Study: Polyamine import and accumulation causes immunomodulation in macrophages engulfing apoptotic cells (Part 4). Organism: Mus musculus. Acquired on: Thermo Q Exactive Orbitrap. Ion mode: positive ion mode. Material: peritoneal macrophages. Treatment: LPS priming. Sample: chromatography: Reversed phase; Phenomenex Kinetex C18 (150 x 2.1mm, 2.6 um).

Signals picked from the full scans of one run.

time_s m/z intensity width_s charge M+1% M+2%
77 125.964 8.3e4 34 - - -
77 73.066 6.4e4 29 - - -
77 154.086 5.0e4 5 - - -
77 104.046 4.7e4 2 - - -
77 86.084 4.4e4 2 - - -
77 318.886 4.2e4 2 - - -
78 167.977 5.7e4 28 - - -
78 85.051 4.3e4 5 - - -
78 100.033 2.1e5 45 - - -
78 112.967 1.1e5 54 - - -
78 324.001 8.2e4 24 - - -
78 225.131 6.7e4 12 - - -
78 111.044 5.7e4 9 - - -
78 109.065 5.6e4 21 - - -
78 115.050 1.7e5 55 - - -
78 365.995 8.8e4 25 - - -
78 370.999 4.2e4 5 - - -
78 156.065 4.1e4 3 - - -
79 389.972 1.6e5 42 - - -
79 147.990 4.5e4 5 - - -
79 368.993 1.4e5 26 - - -
79 708.036 1.4e5 17 - - -
79 303.022 5.0e4 7 - - -
79 90.009 4.6e4 4 - - -
79 112.520 5.4e4 3 - - -
79 361.040 5.0e4 7 - - -
80 344.013 8.7e5 24 - - -
80 113.096 6.5e4 28 - - -
80 118.943 5.1e4 7 - - -
80 124.039 1.4e5 2 - - -
80 108.537 5.9e4 5 - - -
80 185.117 5.0e4 4 - - -
80 303.920 4.9e4 2 - - -
80 139.050 4.2e4 3 - - -
80 91.025 4.1e4 3 - - -
81 69.071 4.6e4 4 - - -
81 173.092 4.5e4 2 - - -
81 691.010 9.0e4 19 - - -
81 100.059 6.8e4 45 - - -
81 141.102 6.4e4 15 - - -
81 166.991 5.6e4 6 - - -
81 173.081 5.1e4 2 - - -
81 152.071 4.6e4 2 - - -
81 79.019 6.1e5 46 - - -
81 91.028 2.7e5 32 - - -
81 120.024 1.3e5 15 - - -
81 92.523 1.0e5 47 - - -
81 173.117 6.0e4 33 - - -
81 159.076 5.8e4 9 - - -
81 121.101 4.6e4 7 - - -
82 131.070 5.7e4 19 - - -
83 88.024 5.6e5 37 - - -
83 84.960 2.0e5 50 - - -
83 83.086 4.4e4 4 - - -
83 110.522 7.8e5 2 - - -
83 88.040 3.9e5 65 - - -
83 157.122 9.6e4 63 - - -
83 152.947 8.1e4 38 - - -
83 145.086 6.7e4 36 - - -
83 490.996 5.8e4 9 - - -
83 90.948 4.6e4 4 - - -
83 82.066 4.3e4 4 - - -
84 367.990 1.2e6 24 - - -
84 363.035 7.1e5 23 1 13 -
84 349.017 5.1e5 31 - - -
84 337.013 4.7e5 27 - - -
84 354.040 4.0e5 27 - - -
84 177.007 3.7e5 40 - - -
84 235.092 3.0e5 19 - - -
84 192.979 2.5e5 33 - - -
84 116.002 2.5e5 53 - - -
84 271.916 2.3e5 24 - - -
84 351.012 1.9e5 23 - - -
84 82.538 1.8e5 34 - - -
84 120.981 1.3e5 44 - - -
84 312.942 1.2e5 15 - - -
84 148.018 1.1e5 40 - - -
84 345.016 1.1e5 23 - - -
84 130.008 1.0e5 42 - - -
84 481.981 1.0e5 23 - - -
84 201.990 9.1e4 37 - - -
84 140.962 8.5e4 52 - - -
84 176.055 8.0e4 20 - - -
84 131.090 6.8e4 19 - - -
84 215.979 6.6e4 7 - - -
84 128.019 6.6e4 25 - - -
84 134.045 6.6e4 15 - - -
84 370.023 6.3e4 15 - - -
84 137.082 6.2e4 13 - - -
84 119.086 6.0e4 11 - - -
84 209.153 5.9e4 19 - - -
84 158.128 5.9e4 8 - - -
84 442.970 5.8e4 8 - - -
84 158.154 5.7e4 35 - - -
84 85.060 5.5e4 13 - - -
84 176.952 5.4e4 3 - - -
84 153.127 5.3e4 27 - - -
84 247.964 4.8e4 3 - - -
84 227.164 4.2e4 2 - - -
84 486.959 4.2e5 22 1 20 -
84 185.023 2.8e5 50 - - -
84 180.159 2.6e5 61 - - -
84 355.024 1.5e5 26 - - -
84 124.039 1.4e5 2 - - -
84 173.030 1.2e5 46 - - -
84 116.036 1.1e5 24 - - -
84 112.040 1.1e5 56 - - -
84 183.985 9.4e4 7 - - -
84 188.000 6.5e4 34 - - -
84 303.920 6.1e4 6 - - -
84 107.518 5.9e4 4 - - -
84 151.075 5.7e4 33 - - -
84 239.935 5.4e4 6 - - -
84 173.960 5.4e4 5 - - -
84 202.143 5.4e4 4 - - -
84 185.989 4.7e4 5 - - -
84 154.086 4.5e4 3 - - -
84 137.096 4.3e4 3 - - -
84 201.972 4.3e4 3 - - -
84 185.117 6.7e4 3 - - -
84 119.014 4.3e4 3 - - -
85 132.975 4.7e4 12 - - -
85 110.522 7.2e5 2 - - -
85 91.028 2.3e5 17 - - -
85 96.961 5.7e4 13 - - -
85 100.932 5.3e4 5 - - -
85 638.099 5.6e4 12 - - -
86 166.991 5.0e4 5 - - -
86 154.983 4.6e4 4 - - -
86 197.117 5.4e4 18 - - -
87 164.070 6.5e4 30 - - -
87 97.992 7.4e5 56 - - -
87 93.055 1.3e5 49 - - -
87 356.009 6.6e4 10 - - -
87 110.024 6.2e4 2 - - -
87 335.018 6.0e4 20 - - -
87 147.989 5.0e4 4 - - -
87 173.128 4.7e4 3 - - -
87 104.046 4.3e4 7 - - -
87 110.522 6.3e5 4 - - -
87 94.046 2.8e5 53 - - -
87 99.045 2.5e5 65 - - -
87 166.086 2.2e5 10 - - -
87 143.039 1.9e5 40 - - -
87 120.081 1.9e5 12 - - -
87 102.971 1.6e5 47 - - -
87 150.014 1.3e5 49 - - -
87 378.040 1.1e5 30 - - -
87 338.016 7.7e4 22 - - -
87 255.943 7.4e4 34 - - -
87 355.041 6.4e4 18 - - -
87 104.529 5.4e4 8 - - -
88 84.081 4.0e5 73 - - -
88 120.024 1.1e5 10 - - -
88 346.025 7.7e4 2 - - -
88 145.000 7.6e4 44 - - -
88 110.024 4.9e4 2 - - -
88 139.050 4.0e4 3 - - -
88 70.013 2.1e5 49 - - -
88 129.055 6.2e4 36 - - -
88 142.061 6.1e4 23 - - -
88 358.020 5.1e4 11 - - -
88 162.967 4.8e4 3 - - -
88 201.972 4.4e4 4 - - -
88 162.007 1.7e5 43 - - -
88 139.098 4.0e4 3 - - -
89 171.005 1.3e5 60 - - -
89 158.972 8.1e4 41 - - -
89 201.018 6.5e4 14 - - -
89 137.081 6.3e4 5 - - -
89 178.086 5.9e4 43 - - -
89 102.128 4.4e4 7 - - -
89 141.102 4.7e4 4 - - -
89 202.143 4.6e4 13 - - -
89 171.076 4.2e4 4 - - -
89 101.528 7.6e4 26 - - -
89 191.971 5.6e4 12 - - -
89 113.035 4.7e4 3 - - -
89 158.129 4.5e4 4 - - -
89 112.062 4.2e4 3 - - -
90 124.039 1.3e5 6 - - -
90 186.018 6.4e4 30 - - -
90 170.081 5.6e4 22 - - -
90 159.076 4.6e4 11 - - -
90 134.045 4.6e4 3 - - -
90 151.035 2.2e5 51 - - -
90 193.973 1.3e5 36 - - -
90 218.033 1.1e5 40 - - -
90 83.086 5.4e4 14 - - -
90 175.107 5.3e4 15 - - -
90 102.031 4.9e4 6 - - -
91 110.522 4.8e5 5 - - -
91 123.117 6.5e4 38 - - -
91 156.065 4.9e4 13 - - -
91 147.990 4.7e4 7 - - -
91 170.117 4.7e4 12 - - -
91 165.091 4.1e4 6 - - -
91 128.046 6.1e4 36 - - -
91 85.060 4.3e4 3 - - -
92 99.014 2.3e5 7 - - -
